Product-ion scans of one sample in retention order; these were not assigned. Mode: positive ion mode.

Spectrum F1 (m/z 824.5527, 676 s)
mass_to_charge = { 121.1007, 133.1015, 145.1006, 149.1319, 159.1162, 227.1288, 229.1440, 255.1584, 257.1888, 259.2066, 261.2210, 269.1737, 275.1982, 283.1879, 291.1936, 293.2085, 309.2050, 333.2409, 335.2569, 336.2606, 349.2355, 350.2383, 367.2465, 489.3558, 515.3694, 529.3858, 530.3890, 543.4023, 569.4181, 570.4219, 609.4492, 610.4507, 627.4608, 628.4621, 771.5037, 824.5516 };
y = { 0.04, 0.04, 0.03, 0.03, 0.04, 0.03, 0.07, 0.03, 0.04, 0.03, 0.08, 0.16, 0.16, 0.03, 0.04, 0.03, 0.10, 0.03, 1.00, 0.13, 0.28, 0.04, 0.04, 0.08, 0.06, 0.35, 0.06, 0.05, 0.23, 0.05, 0.32, 0.08, 0.20, 0.04, 0.05, 0.03 };

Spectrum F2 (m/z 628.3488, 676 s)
mass_to_charge = { 83.0867, 107.0489, 108.0512, 121.0643, 135.0431, 161.0620, 177.1267, 178.1318, 193.0882, 197.0953, 225.0887, 241.1217, 243.1004, 251.1058, 253.0860, 269.1180, 271.0961, 272.1048, 283.1326, 311.1260, 329.1366, 398.3513, 412.3667, 413.3719, 414.3743, 415.2107, 433.2197, 434.2193, 465.2166 };
y = { 0.09, 0.79, 0.04, 0.04, 0.02, 0.03, 1.00, 0.08, 0.03, 0.03, 0.04, 0.02, 0.12, 0.02, 0.04, 0.04, 0.19, 0.03, 0.05, 0.04, 0.04, 0.02, 0.03, 0.09, 0.03, 0.04, 0.04, 0.03, 0.03 };

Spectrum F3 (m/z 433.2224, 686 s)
mass_to_charge = { 71.0500, 133.0629, 135.0794, 143.0849, 159.0798, 161.0598, 163.0745, 165.0889, 171.0795, 172.0873, 173.0950, 175.0749, 185.0956, 186.1017, 199.1127, 200.0829, 201.0916, 211.1109, 213.0917, 213.1260, 216.1150, 223.1109, 225.1245, 227.1056, 229.1226, 241.1197, 243.1386, 251.1084, 269.1188, 281.1515, 287.1260, 311.1622, 327.1560, 345.1687, 415.2093, 433.2203 };
y = { 0.49, 0.37, 0.85, 0.32, 0.43, 0.45, 0.47, 0.43, 0.77, 0.52, 0.53, 0.34, 0.39, 0.34, 0.33, 0.65, 0.47, 0.47, 0.51, 0.48, 0.49, 0.54, 0.42, 0.46, 0.39, 0.66, 0.38, 0.36, 0.79, 0.33, 0.32, 0.50, 0.75, 0.54, 0.69, 1.00 };

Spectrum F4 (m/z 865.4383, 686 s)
mass_to_charge = { 71.0505, 171.0801, 216.1144, 241.1223, 269.1170, 311.1631, 327.1575, 345.1674, 399.2167, 415.2100, 416.2123, 433.2206, 434.2239 };
y = { 0.02, 0.02, 0.02, 0.02, 0.04, 0.03, 0.09, 0.02, 0.04, 1.00, 0.16, 0.16, 0.02 };

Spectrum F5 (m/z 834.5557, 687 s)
mass_to_charge = { 95.0852, 119.0859, 131.0849, 133.1043, 149.1320, 155.0910, 159.1153, 171.1021, 223.1322, 227.1272, 229.1405, 239.2327, 241.1433, 255.1611, 267.1581, 269.1685, 273.1860, 279.1595, 289.1768, 295.1870, 297.1688, 299.1526, 313.2723, 314.2713, 347.2180, 373.1823, 467.3720, 468.3758, 493.3971, 505.3904, 507.4018, 508.4052, 523.4007, 535.3925, 585.4495, 603.4490 };
y = { 0.04, 0.10, 0.05, 0.04, 0.04, 0.03, 0.04, 0.05, 0.04, 0.10, 0.11, 0.06, 0.03, 0.06, 0.15, 0.05, 0.12, 0.06, 0.04, 0.08, 0.15, 0.04, 1.00, 0.10, 0.10, 0.04, 0.16, 0.04, 0.04, 0.05, 0.33, 0.07, 0.06, 0.09, 0.06, 0.05 };

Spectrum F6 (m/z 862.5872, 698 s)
mass_to_charge = { 95.0862, 109.0994, 119.0875, 127.0760, 145.0547, 149.1355, 155.1038, 161.1298, 175.1472, 229.1432, 245.1347, 259.1816, 259.1962, 261.2200, 263.2368, 269.1736, 277.2180, 279.2289, 298.3443, 335.2542, 337.2720, 339.2859, 351.2495, 373.1834, 423.2713, 455.3627, 455.3748, 489.3573, 517.3894, 531.3981, 597.4774, 613.4845, 615.4916, 616.4983, 631.4769, 632.4895 };
y = { 0.22, 0.19, 0.14, 0.14, 0.16, 0.16, 0.17, 0.15, 0.14, 0.63, 0.17, 0.12, 0.15, 0.25, 0.12, 0.54, 0.16, 0.17, 0.18, 0.40, 1.00, 0.15, 0.29, 0.28, 0.39, 0.13, 0.15, 0.42, 0.12, 0.68, 0.14, 0.19, 0.79, 0.20, 0.17, 0.16 };

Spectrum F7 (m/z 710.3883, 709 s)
mass_to_charge = { 107.0481, 108.0533, 109.0996, 119.0836, 121.0660, 130.1212, 133.0652, 147.0782, 161.1000, 173.0958, 175.1452, 203.1425, 204.1465, 215.1032, 225.1296, 253.1188, 265.1570, 275.1474, 281.1494, 283.1659, 293.1513, 294.1534, 295.1283, 299.1661, 311.1624, 312.1700, 335.1615, 353.1718, 353.2151, 354.1755, 371.1839, 372.1850, 395.1799, 413.1974, 473.2196, 675.3317 };
y = { 0.20, 0.03, 0.05, 0.05, 0.04, 0.04, 0.46, 0.09, 0.05, 0.04, 0.03, 1.00, 0.04, 0.04, 0.05, 0.06, 0.13, 0.08, 0.05, 0.10, 0.55, 0.09, 0.04, 0.03, 0.46, 0.08, 0.52, 0.30, 0.05, 0.04, 0.64, 0.09, 0.05, 0.12, 0.06, 0.04 };

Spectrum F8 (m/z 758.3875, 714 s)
mass_to_charge = { 106.0296, 107.0482, 124.0388, 171.1158, 177.1266, 253.1275, 265.1579, 275.1417, 293.1537, 295.1308, 311.1625, 312.1674, 335.1583, 381.2075, 398.1751, 399.2171, 416.1819, 434.1942, 435.1981, 476.2010, 504.2376, 522.2510, 523.2501, 564.2593, 670.3369 };
y = { 0.04, 0.13, 0.24, 0.02, 0.35, 0.02, 0.03, 0.02, 0.13, 0.04, 0.18, 0.03, 0.03, 0.02, 0.02, 0.04, 0.08, 1.00, 0.11, 0.14, 0.02, 0.08, 0.03, 0.05, 0.02 };

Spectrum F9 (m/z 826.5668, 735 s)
mass_to_charge = { 93.0682, 107.0856, 133.1031, 149.1558, 151.1327, 159.1188, 161.1346, 219.1695, 245.2288, 255.1574, 257.1916, 263.2400, 267.1548, 269.1731, 275.2029, 283.1905, 291.1947, 309.2048, 337.2720, 338.2743, 349.2342, 350.2431, 367.2436, 491.3683, 511.2925, 517.3941, 531.4020, 531.4619, 532.4030, 545.4303, 571.4366, 572.4459, 611.4691, 612.4642, 629.4683, 826.5678 };
y = { 0.04, 0.03, 0.04, 0.03, 0.03, 0.03, 0.03, 0.06, 0.06, 0.05, 0.06, 0.05, 0.05, 0.28, 0.25, 0.09, 0.04, 0.13, 1.00, 0.13, 0.34, 0.05, 0.08, 0.06, 0.03, 0.04, 0.46, 0.03, 0.12, 0.06, 0.22, 0.08, 0.32, 0.16, 0.20, 0.04 };

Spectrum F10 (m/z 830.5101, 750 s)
mass_to_charge = { 121.0982, 135.1234, 151.1092, 177.1597, 184.0682, 191.1818, 199.1342, 203.1739, 259.2034, 335.2552, 336.2592, 338.2614, 421.3393, 441.3622, 519.2834, 579.3191, 615.4597, 648.3381, 648.3846, 662.3870, 663.3973, 702.4145, 703.4283, 734.4197, 735.4012, 741.4650, 742.4432, 743.4202, 743.4697, 744.4399, 760.4503, 783.4741, 784.4879, 811.4802, 812.4952, 830.5103 };
y = { 0.02, 0.05, 0.03, 0.02, 0.05, 0.02, 0.02, 0.03, 0.02, 0.02, 0.06, 0.02, 0.02, 0.02, 0.05, 0.05, 0.02, 0.02, 0.02, 0.04, 0.03, 0.04, 0.05, 0.05, 0.03, 0.06, 0.04, 0.02, 0.05, 0.03, 0.03, 0.02, 0.03, 0.04, 0.07, 1.00 };

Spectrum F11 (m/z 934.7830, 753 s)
mass_to_charge = { 95.0846, 109.1006, 119.0845, 121.0996, 123.1155, 135.1160, 137.1323, 147.1153, 149.1309, 161.1323, 163.1469, 175.1472, 177.1612, 187.1478, 189.1635, 191.1788, 201.1613, 203.1781, 205.1940, 207.1747, 215.1769, 217.1938, 229.1946, 247.2031, 287.2346, 343.2977, 351.3022, 369.3125, 407.3672, 408.3691, 425.3753, 426.3789, 441.3712, 442.3736, 459.3830 };
y = { 0.02, 0.06, 0.03, 0.03, 0.02, 0.03, 0.03, 0.03, 0.04, 0.05, 0.03, 0.06, 0.03, 0.02, 0.04, 0.07, 0.02, 0.03, 0.02, 0.05, 0.02, 0.07, 0.03, 0.04, 0.03, 0.02, 0.03, 0.04, 0.10, 0.03, 0.41, 0.10, 1.00, 0.26, 0.04 };

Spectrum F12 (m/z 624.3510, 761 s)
mass_to_charge = { 95.0815, 105.0703, 107.0506, 133.0619, 145.1024, 147.1170, 149.1304, 157.0609, 157.1012, 159.0833, 165.1229, 173.0921, 175.0743, 175.1125, 183.1162, 191.1781, 197.1284, 209.1309, 211.1161, 217.0855, 225.1229, 237.1281, 239.1045, 239.1768, 249.1598, 253.1191, 267.1765, 268.1734, 277.1564, 295.1673, 296.1750, 313.1805, 314.1852, 327.1970, 337.1773, 355.1857 };
y = { 0.07, 0.09, 0.07, 0.42, 0.07, 0.08, 0.07, 0.10, 0.07, 0.08, 0.06, 0.07, 0.09, 0.31, 0.07, 0.08, 0.09, 0.17, 0.10, 0.08, 0.13, 0.08, 0.13, 0.07, 0.11, 0.15, 0.67, 0.10, 0.47, 1.00, 0.08, 0.49, 0.13, 0.07, 0.15, 0.33 };

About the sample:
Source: Euphorbia amygdaloides
Instrument: Maxis II q-TOF
Preparation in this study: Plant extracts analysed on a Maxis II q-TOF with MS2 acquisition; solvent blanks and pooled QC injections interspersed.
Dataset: Various plant parts
